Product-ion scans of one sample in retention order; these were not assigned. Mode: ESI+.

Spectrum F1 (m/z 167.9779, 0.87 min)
84.960 = 31, 90.904 = 10, 90.991 = 12, 98.953 = 10, 102.967 = 12, 105.966 = 13, 107.932 = 13, 116.962 = 13, 124.969 = 11, 126.960 = 11, 126.983 = 11, 127.089 = 10, 130.971 = 14, 133.084 = 11, 139.988 = 23, 141.013 = 11, 144.960 = 22, 144.999 = 27, 149.967 = 40, 151.977 = 14, 162.008 = 11, 167.977 = 100

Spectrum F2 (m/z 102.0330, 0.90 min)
79.017 = 23, 84.965 = 17, 88.023 = 100, 97.028 = 18

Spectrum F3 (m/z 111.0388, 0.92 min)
79.016 = 67, 79.030 = 28, 87.005 = 89, 88.022 = 100, 91.069 = 8, 96.942 = 26, 97.028 = 83, 99.014 = 46, 99.861 = 8, 99.975 = 25, 102.011 = 32, 102.033 = 35, 108.017 = 35, 108.035 = 7, 109.029 = 36

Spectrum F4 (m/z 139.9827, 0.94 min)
79.950 = 6, 82.023 = 19, 85.042 = 5, 97.991 = 6, 98.954 = 19, 99.957 = 8, 102.971 = 2, 109.087 = 4, 115.975 = 8, 116.125 = 7, 116.965 = 38, 117.964 = 6, 118.964 = 6, 121.969 = 4, 122.972 = 9, 125.971 = 5, 126.961 = 8, 133.980 = 5, 139.982 = 100

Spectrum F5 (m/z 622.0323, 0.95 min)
245.943 = 16, 267.941 = 31, 269.949 = 18, 274.937 = 17, 289.945 = 32, 311.939 = 16, 329.957 = 18, 331.957 = 15, 333.952 = 15, 349.964 = 19, 361.996 = 23, 377.752 = 19, 392.886 = 18, 394.073 = 15, 394.977 = 23, 455.995 = 13, 476.913 = 25, 528.425 = 17, 540.001 = 34, 546.693 = 18, 616.462 = 19, 622.027 = 100

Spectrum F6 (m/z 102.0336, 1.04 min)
79.017 = 100, 83.048 = 16, 84.042 = 31, 84.959 = 23, 85.921 = 3, 88.022 = 91, 94.127 = 31, 97.029 = 39, 98.026 = 33, 98.085 = 21

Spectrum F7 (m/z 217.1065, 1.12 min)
85.101 = 23, 116.073 = 14, 162.897 = 20, 164.890 = 12, 167.988 = 21, 171.142 = 36, 173.001 = 24, 175.042 = 21, 176.936 = 46, 176.978 = 26, 177.078 = 2, 180.003 = 15, 186.918 = 21, 186.984 = 19, 191.010 = 49, 192.952 = 28, 194.948 = 24, 194.973 = 7, 199.994 = 27, 213.119 = 22, 213.941 = 2, 217.109 = 100

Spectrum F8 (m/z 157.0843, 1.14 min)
98.973 = 49, 106.990 = 58, 116.980 = 36, 119.961 = 56, 125.002 = 45, 139.105 = 33, 139.983 = 34, 141.103 = 18, 157.082 = 100

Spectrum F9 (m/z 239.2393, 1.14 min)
89.056 = 75, 109.099 = 53, 123.119 = 61, 124.039 = 58, 133.085 = 90, 146.963 = 92, 150.984 = 50, 156.068 = 100, 160.987 = 49, 176.929 = 75, 177.118 = 64, 178.932 = 78, 179.071 = 56, 179.995 = 86, 195.120 = 94, 198.932 = 47, 201.947 = 83, 212.012 = 57, 217.967 = 56, 219.959 = 64, 221.001 = 65, 223.119 = 63

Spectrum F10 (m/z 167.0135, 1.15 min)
79.948 = 40, 84.956 = 100, 97.957 = 43, 98.955 = 38, 102.970 = 40, 107.010 = 37, 116.968 = 38, 119.978 = 37, 124.083 = 44, 125.988 = 81, 126.950 = 86, 131.985 = 47, 134.049 = 55, 139.983 = 39, 143.995 = 50, 144.983 = 98, 145.919 = 48, 148.976 = 76, 149.074 = 40, 149.963 = 57, 156.976 = 43, 164.990 = 46

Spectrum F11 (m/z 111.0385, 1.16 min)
78.001 = 43, 87.002 = 61, 88.019 = 49, 97.028 = 100, 99.012 = 64, 99.034 = 12, 100.877 = 15, 108.020 = 69, 109.025 = 47

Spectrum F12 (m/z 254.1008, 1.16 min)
97.097 = 54, 110.101 = 41, 114.041 = 5, 133.114 = 8, 135.966 = 48, 149.133 = 59, 158.021 = 58, 172.094 = 100, 180.922 = 45, 186.880 = 5, 194.965 = 60, 211.023 = 27, 219.267 = 5, 224.914 = 56, 224.983 = 47, 237.140 = 48, 239.146 = 67, 250.912 = 30

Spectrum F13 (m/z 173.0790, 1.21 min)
87.039 = 36, 90.904 = 64, 97.987 = 11, 98.960 = 47, 114.088 = 85, 116.970 = 59, 128.018 = 11, 131.929 = 43, 133.925 = 42, 144.963 = 87, 150.016 = 100, 155.106 = 46, 159.970 = 46, 162.005 = 49, 165.033 = 5, 173.076 = 97

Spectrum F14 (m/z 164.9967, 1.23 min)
81.948 = 86, 114.973 = 47, 118.942 = 72, 124.085 = 100, 124.831 = 6, 128.994 = 54, 129.978 = 67, 131.069 = 43, 141.980 = 16, 142.965 = 59, 142.987 = 64, 146.027 = 78, 149.996 = 89, 163.004 = 51

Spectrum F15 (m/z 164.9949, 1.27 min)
106.023 = 66, 118.942 = 74, 118.959 = 48, 119.974 = 71, 124.085 = 100, 125.988 = 64, 140.980 = 71, 141.979 = 65, 142.967 = 42, 147.967 = 49

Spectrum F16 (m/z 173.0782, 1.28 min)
87.045 = 35, 110.960 = 44, 112.903 = 5, 114.094 = 100, 126.952 = 33, 130.085 = 43, 130.921 = 32, 131.930 = 34, 132.007 = 94, 146.953 = 30, 149.945 = 39, 150.017 = 77, 154.095 = 42, 154.965 = 35, 167.958 = 43, 173.077 = 69

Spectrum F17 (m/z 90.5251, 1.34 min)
79.018 = 27, 87.502 = 23, 88.022 = 100, 88.518 = 25, 90.522 = 25

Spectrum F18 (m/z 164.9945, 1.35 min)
84.961 = 43, 101.940 = 47, 124.085 = 100, 125.952 = 37, 133.980 = 51, 140.025 = 43, 141.980 = 59, 143.958 = 46, 143.999 = 35, 147.997 = 61

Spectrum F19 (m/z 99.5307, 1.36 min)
80.940 = 42, 87.006 = 99, 88.024 = 97, 89.037 = 100, 98.016 = 90

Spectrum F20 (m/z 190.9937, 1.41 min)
105.960 = 9, 105.977 = 16, 116.973 = 11, 119.053 = 8, 121.107 = 10, 121.969 = 9, 126.951 = 9, 130.082 = 8, 131.931 = 9, 135.983 = 8, 136.931 = 9, 139.982 = 15, 140.978 = 8, 143.998 = 10, 144.972 = 8, 149.967 = 47, 150.969 = 8, 162.004 = 11, 166.979 = 9, 167.978 = 100, 178.978 = 8, 190.992 = 16

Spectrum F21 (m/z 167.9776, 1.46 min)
84.957 = 10, 98.961 = 13, 105.978 = 11, 109.052 = 10, 122.974 = 9, 125.986 = 13, 126.952 = 21, 126.970 = 11, 130.987 = 15, 136.979 = 16, 139.979 = 12, 142.002 = 10, 143.997 = 13, 144.959 = 42, 145.961 = 9, 148.977 = 13, 149.967 = 21, 151.101 = 9, 151.960 = 12, 155.984 = 10, 162.005 = 10, 167.977 = 100

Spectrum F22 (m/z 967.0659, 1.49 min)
106.021 = 22, 229.932 = 30, 311.970 = 26, 321.930 = 17, 340.930 = 30, 364.856 = 30, 386.014 = 22, 525.945 = 22, 540.692 = 25, 669.529 = 26, 677.988 = 18, 679.967 = 22, 778.172 = 21, 787.512 = 17, 789.977 = 20, 810.966 = 22, 828.081 = 29, 836.771 = 38, 922.009 = 100, 922.917 = 18, 923.005 = 24, 923.189 = 23

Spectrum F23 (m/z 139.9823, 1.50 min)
80.945 = 3, 82.025 = 10, 82.092 = 3, 84.038 = 5, 84.958 = 4, 97.989 = 4, 98.956 = 11, 99.953 = 4, 115.971 = 4, 116.966 = 20, 117.970 = 4, 119.036 = 6, 121.970 = 10, 121.988 = 4, 122.023 = 6, 122.978 = 6, 126.966 = 7, 134.971 = 5, 135.983 = 4, 139.982 = 100

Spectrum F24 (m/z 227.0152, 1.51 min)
84.963 = 100, 117.981 = 36, 129.999 = 57, 137.986 = 52, 139.984 = 51, 142.991 = 32, 143.959 = 79, 143.996 = 34, 145.957 = 31, 156.998 = 96, 158.993 = 69, 162.971 = 14, 167.978 = 11, 172.910 = 57, 180.011 = 51, 184.986 = 38, 186.957 = 43, 186.984 = 21, 195.118 = 23, 199.025 = 90, 200.028 = 72, 210.954 = 44

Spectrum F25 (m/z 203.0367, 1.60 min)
84.961 = 47, 88.096 = 4, 101.946 = 47, 116.979 = 38, 127.049 = 26, 130.087 = 39, 143.998 = 100, 144.996 = 32, 160.990 = 31, 162.009 = 51, 162.999 = 28, 167.132 = 37, 178.999 = 50, 180.019 = 36, 183.922 = 41, 184.975 = 50, 185.078 = 24, 186.115 = 28

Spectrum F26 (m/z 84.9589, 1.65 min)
84.043 = 42, 84.082 = 32, 84.958 = 100

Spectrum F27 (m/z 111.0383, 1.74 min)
79.018 = 28, 82.995 = 75, 88.003 = 79, 88.022 = 100, 97.028 = 99, 99.014 = 94, 106.930 = 7, 108.041 = 96

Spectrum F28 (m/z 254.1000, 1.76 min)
85.099 = 18, 87.043 = 34, 101.101 = 55, 110.105 = 61, 113.984 = 45, 120.989 = 40, 150.937 = 39, 158.027 = 47, 168.975 = 52, 170.023 = 39, 170.970 = 16, 171.145 = 60, 172.093 = 100, 173.090 = 23, 180.914 = 28, 194.075 = 39, 213.985 = 37, 219.132 = 44, 228.008 = 15, 230.039 = 36, 237.131 = 51, 239.143 = 35

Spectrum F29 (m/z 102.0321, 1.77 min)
79.016 = 82, 84.957 = 45, 87.997 = 26, 88.022 = 100, 97.029 = 40, 97.109 = 12, 100.028 = 17

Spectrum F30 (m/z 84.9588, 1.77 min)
84.043 = 54, 84.958 = 100

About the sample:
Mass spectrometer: maXis
Sample: run type: blank; method: C18 reversed-phase, positive mode, maXis
Data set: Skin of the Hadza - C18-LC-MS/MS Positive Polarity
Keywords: food, honey, plants, environment
